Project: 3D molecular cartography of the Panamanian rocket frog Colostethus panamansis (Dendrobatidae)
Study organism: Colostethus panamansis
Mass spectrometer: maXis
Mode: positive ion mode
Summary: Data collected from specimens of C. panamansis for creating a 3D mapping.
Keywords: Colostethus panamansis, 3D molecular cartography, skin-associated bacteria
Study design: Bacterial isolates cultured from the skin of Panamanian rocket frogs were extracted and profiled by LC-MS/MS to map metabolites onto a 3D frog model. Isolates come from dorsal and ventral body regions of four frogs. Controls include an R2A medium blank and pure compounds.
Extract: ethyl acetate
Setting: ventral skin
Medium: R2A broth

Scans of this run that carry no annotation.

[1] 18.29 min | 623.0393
# +++ [25-100%]
623.032,558.015,540.006,477.990
# ++ [5-25%]
541.013,475.994,457.984,455.988,415.972,413.978,393.971,351.959,331.955,289.943
# + [0-5%]
478.988,395.967,391.976,373.966,333.950,311.949,290.926,287.947,269.939

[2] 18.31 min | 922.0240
# +++ [25-100%]
876.492,760.059,743.859,719.674,688.439,675.814,657.981,642.920,638.184,618.693,577.929,541.922,535.099,528.982,510.967,450.139,433.936,416.240,366.152,337.104,327.985,323.036,317.042,313.031,253.106,233.124,230.113,203.109

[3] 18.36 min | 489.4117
# +++ [25-100%]
489.405,445.348,444.350
# ++ [5-25%]
434.058,432.232,422.987,390.221,332.276,296.945,292.214,289.291,272.927,265.948,231.020,221.047,183.099,180.997,167.110
# + [0-5%]
471.210,426.320,371.087,369.273,330.956

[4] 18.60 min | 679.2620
# +++ [25-100%]
365.135,337.103
# ++ [5-25%]
622.026,367.143,366.134,338.108
# + [0-5%]
499.951,447.150,425.271,403.240,394.221,339.158,339.103,289.092,287.884,256.142,246.857,244.126,243.095,231.031,207.103,184.068,177.114,162.017,123.033

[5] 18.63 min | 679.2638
# +++ [25-100%]
366.142,365.136,337.105
# ++ [5-25%]
622.026,338.107,283.254,266.173,243.101,111.117,97.065
# + [0-5%]
676.497,487.258,481.397,425.327,423.269,395.033,374.134,369.066,368.129,361.127,309.192,307.022,303.069,297.168,283.282,277.217,245.117,231.135,221.140,212.094,194.094,178.101,157.118,152.120,146.095,135.119

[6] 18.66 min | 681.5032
# +++ [25-100%]
366.138,365.136,337.105
# ++ [5-25%]
622.032,338.108,221.135,211.092,188.101,177.112,155.103,133.084
# + [0-5%]
678.438,672.997,662.982,649.930,644.429,583.460,537.096,517.288,446.272,421.225,415.261,409.178,400.094,375.192,365.061,341.351,276.160,260.043,203.126,197.116,195.129,153.050,146.092,113.059,107.047

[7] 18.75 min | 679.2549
# +++ [25-100%]
365.135,337.104
# ++ [5-25%]
622.024,424.132,367.219,367.134,366.137,338.129,133.085,126.132
# + [0-5%]
591.982,513.148,483.274,397.242,391.113,364.171,362.010,355.114,311.684,287.157,265.169,265.126,254.111,251.112,245.966,223.153,222.140,219.120,178.136,178.114,155.104,131.076,129.959,125.026,110.998,102.064

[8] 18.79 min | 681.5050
# +++ [25-100%]
365.137,337.104,133.085
# ++ [5-25%]
367.141,366.139,338.106,283.184,265.164,232.126,221.141,199.122,188.102,177.112,175.096,166.090,144.080,124.080
# + [0-5%]
622.029,551.304,441.251,369.218,365.184,365.097,355.170,337.253,337.195,333.187,297.317,267.124,212.140,179.125,168.108,161.115,161.049,155.098,146.092

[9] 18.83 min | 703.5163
# +++ [25-100%]
177.111,133.085
# ++ [5-25%]
695.498,579.940,535.458,479.255,453.170,436.977,421.240,385.356,377.213,341.340,337.106,336.258,334.191,297.309,292.123,289.156,283.175,265.172,243.151,239.145,238.161,221.142,210.118,199.124,188.103,180.111,179.123,175.091,162.983,155.100,146.095,131.067,117.095,100.122

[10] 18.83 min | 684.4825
# +++ [25-100%]
221.142,177.112,133.086
# ++ [5-25%]
684.474,682.284,675.962,672.978,521.398,421.246,387.370,385.374,385.251,378.217,365.134,355.129,341.343,338.108,337.104,333.187,327.200,283.178,265.168,253.293,242.092,232.132,212.140,199.125,188.102,175.097,146.091,144.077,141.157,134.087,127.147,117.093,102.069

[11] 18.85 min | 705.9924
# +++ [25-100%]
365.139,327.199,221.137,188.099,177.113,166.091,133.084
# ++ [5-25%]
697.975,613.342,419.226,393.209,391.204,385.377,377.216,375.202,375.140,371.230,366.124,364.216,358.153,351.216,343.365,341.340,336.260,309.189,283.169,265.158,243.149,232.131,184.078,175.097,164.099,155.178,125.137

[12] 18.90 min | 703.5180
# +++ [25-100%]
221.141,177.111,166.090,133.087
# ++ [5-25%]
697.472,413.288,407.253,375.178,366.131,365.133,357.151,341.345,337.104,327.205,318.207,309.194,297.308,289.156,283.171,267.176,265.160,243.153,219.122,210.117,201.119,199.127,199.102,178.115,175.096,144.074,134.089,124.080,117.093,113.063,111.114,102.068

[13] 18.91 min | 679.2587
# +++ [25-100%]
365.139,337.105
# ++ [5-25%]
676.754,493.267,366.137,338.108,307.185,283.182,221.144,209.119,177.113,146.095,135.079,133.085,97.103
# + [0-5%]
676.421,583.220,526.276,526.059,500.436,484.375,416.316,397.234,369.195,369.034,367.143,353.215,341.151,335.220,249.108,247.080,220.079,205.081,142.956,124.077,123.038

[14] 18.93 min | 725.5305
# +++ [25-100%]
262.252,177.111,133.085
# ++ [5-25%]
725.521,723.436,723.330,709.580,708.584,705.429,653.557,590.863,546.523,529.512,528.513,421.242,397.254,383.042,381.182,377.216,341.335,309.196,297.310,283.261,280.256,264.262,263.254,253.285,243.151,221.142,199.123,178.116,166.085,164.100,161.114,144.079,127.146

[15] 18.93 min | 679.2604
# +++ [25-100%]
365.135,337.106
# ++ [5-25%]
502.384,366.139,338.100,305.162,221.134,184.073,177.118,163.078,133.082,111.072,108.060
# + [0-5%]
539.462,445.360,428.170,367.178,367.141,353.229,349.198,344.763,306.285,263.107,253.280,243.147,221.097,209.121,207.109,198.087,173.092,161.116,154.085,147.083,141.093,135.080,130.101

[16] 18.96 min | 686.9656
# +++ [25-100%]
685.456,684.977,675.444,513.371,500.280,425.243,422.237,421.236,377.208,371.164,369.232,365.192,337.105,309.184,287.148,265.161,261.122,237.104,221.136,210.116,197.107,188.106,177.111,166.089,133.085,117.088,112.080
# ++ [5-25%]
612.037,435.219,399.270,393.197,392.213,299.124,177.083,146.097,144.076

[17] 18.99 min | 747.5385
# +++ [25-100%]
747.544,744.311,355.144,353.216,341.341,337.105,333.192,221.143,199.126,177.112,166.092,133.087
# ++ [5-25%]
745.370,739.007,703.250,702.012,659.276,469.353,429.247,417.282,402.289,401.051,400.310,380.285,371.240,365.145,337.155,327.145,310.196,283.205,239.147,177.083,151.074,139.108,125.059,118.089

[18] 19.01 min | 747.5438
# +++ [25-100%]
221.140,177.113,166.091,133.084,131.071
# ++ [5-25%]
747.534,503.232,441.278,421.234,353.213,341.344,337.103,333.183,321.248,311.293,298.167,297.313,295.686,283.697,265.168,243.154,239.149,211.240,188.102,186.132,183.208,183.068,175.091,169.193,164.106,155.098,146.104,129.885,117.093,102.069,95.050

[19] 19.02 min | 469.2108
# +++ [25-100%]
469.207
# ++ [5-25%]
467.251,444.302,423.185,405.285,401.198,379.137,344.975,337.132,322.821,312.269,299.005,255.163,245.150,242.280,241.148,229.047,224.858,206.051,201.056,200.960,200.022,181.049,179.071,167.091,163.146,160.079,139.076,136.087,133.088,122.073

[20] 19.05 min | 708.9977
# +++ [25-100%]
706.484,546.434,528.420,365.136,341.338,188.104,177.108,144.077,133.085
# ++ [5-25%]
706.979,705.984,697.475,657.363,572.320,530.467,529.427,510.960,510.418,483.358,405.276,383.159,377.224,365.200,333.185,315.242,284.229,283.184,221.137,210.116,199.097,166.088,164.108,156.098,124.081

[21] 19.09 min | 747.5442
# +++ [25-100%]
221.139,199.125,177.112,133.086
# ++ [5-25%]
747.547,740.453,739.514,723.440,421.238,397.244,385.374,377.214,353.218,342.344,341.338,337.104,327.204,309.192,297.314,283.178,265.163,262.251,254.142,253.287,239.153,232.130,188.104,178.118,175.095,166.089,161.117,155.099,146.090,134.089,117.091,97.101

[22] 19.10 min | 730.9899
# +++ [25-100%]
727.997,377.214,283.176,221.142,188.102,177.113,166.090,144.077,133.084
# ++ [5-25%]
729.355,728.490,702.399,690.516,657.380,613.345,599.348,529.506,461.354,419.224,411.200,365.140,353.160,337.105,333.185,331.168,327.205,321.237,311.298,262.253,232.126,199.094,179.117,113.061

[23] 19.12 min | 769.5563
# +++ [25-100%]
769.547,421.239,385.367,199.125,177.113,166.090,133.087,117.091
# ++ [5-25%]
767.352,764.021,761.024,518.314,474.294,397.239,377.221,371.229,353.212,341.344,337.246,337.109,333.189,327.200,309.186,298.322,287.146,283.178,243.146,221.136,210.116,188.103,175.094,161.114,155.096,139.080,125.131,96.961

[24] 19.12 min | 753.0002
# +++ [25-100%]
752.992,177.112
# ++ [5-25%]
751.012,750.507,750.012,745.417,421.252,377.213,338.109,337.105,333.187,283.170,232.132,221.139,210.116,188.103,176.098,166.090,144.079,133.086,117.093
# + [0-5%]
750.281,545.373,501.337,483.224,445.262,437.265,331.166,309.196,297.311,287.143,221.118,115.078

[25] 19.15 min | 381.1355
# +++ [25-100%]
381.133
# ++ [5-25%]
336.231,291.170,279.168,234.112,178.090,141.078,126.091
# + [0-5%]
379.217,365.164,334.224,322.223,309.176,297.132,293.179,279.268,263.137,236.137,206.113,179.127,179.095,165.088,164.107,130.075,119.084,109.097,107.040,97.060

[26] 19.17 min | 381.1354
# +++ [25-100%]
381.133
# ++ [5-25%]
336.227,291.177,234.112
# + [0-5%]
344.241,292.171,278.142,263.136,254.962,251.135,236.135,222.153,216.069,207.138,206.120,206.089,201.020,199.167,182.972,180.093,178.120,177.091,159.118,152.062,151.075,145.097,145.082,136.043,126.092,123.046,121.062,113.075,109.101,107.090,107.049,103.124

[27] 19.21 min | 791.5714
# +++ [25-100%]
221.139,177.112,133.086
# ++ [5-25%]
791.563,789.426,785.539,613.300,465.257,401.217,385.368,377.211,355.138,353.208,341.341,337.237,337.107,327.200,309.189,287.149,283.178,254.145,239.148,222.143,219.126,210.119,201.111,199.125,188.103,183.214,178.116,175.097,173.081,153.159,131.075,117.093,113.057

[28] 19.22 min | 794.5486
# +++ [25-100%]
794.544,792.062,221.139,177.113,133.086
# ++ [5-25%]
791.564,783.557,662.424,421.242,402.297,385.368,378.221,377.212,355.785,341.342,337.099,336.761,327.198,309.191,297.325,289.158,283.180,265.167,253.286,223.125,210.116,199.124,188.102,175.102,169.193,166.089,146.096,144.100,144.078

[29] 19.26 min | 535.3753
# +++ [25-100%]
377.215,188.101,177.112,133.086
# ++ [5-25%]
529.366,485.345,481.258,471.328,465.269,422.243,421.248,378.224,375.195,349.181,283.177,282.292,251.129,239.150,221.137,189.109,178.117,175.100,166.092,144.076,139.144,117.094

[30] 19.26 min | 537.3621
# +++ [25-100%]
525.291,421.238,337.107,333.189,283.172,282.276,221.140,188.102,177.113,144.076,133.086
# ++ [5-25%]
535.351,515.361,508.275,485.352,471.310,465.264,461.274,377.222,265.172,166.089,102.065
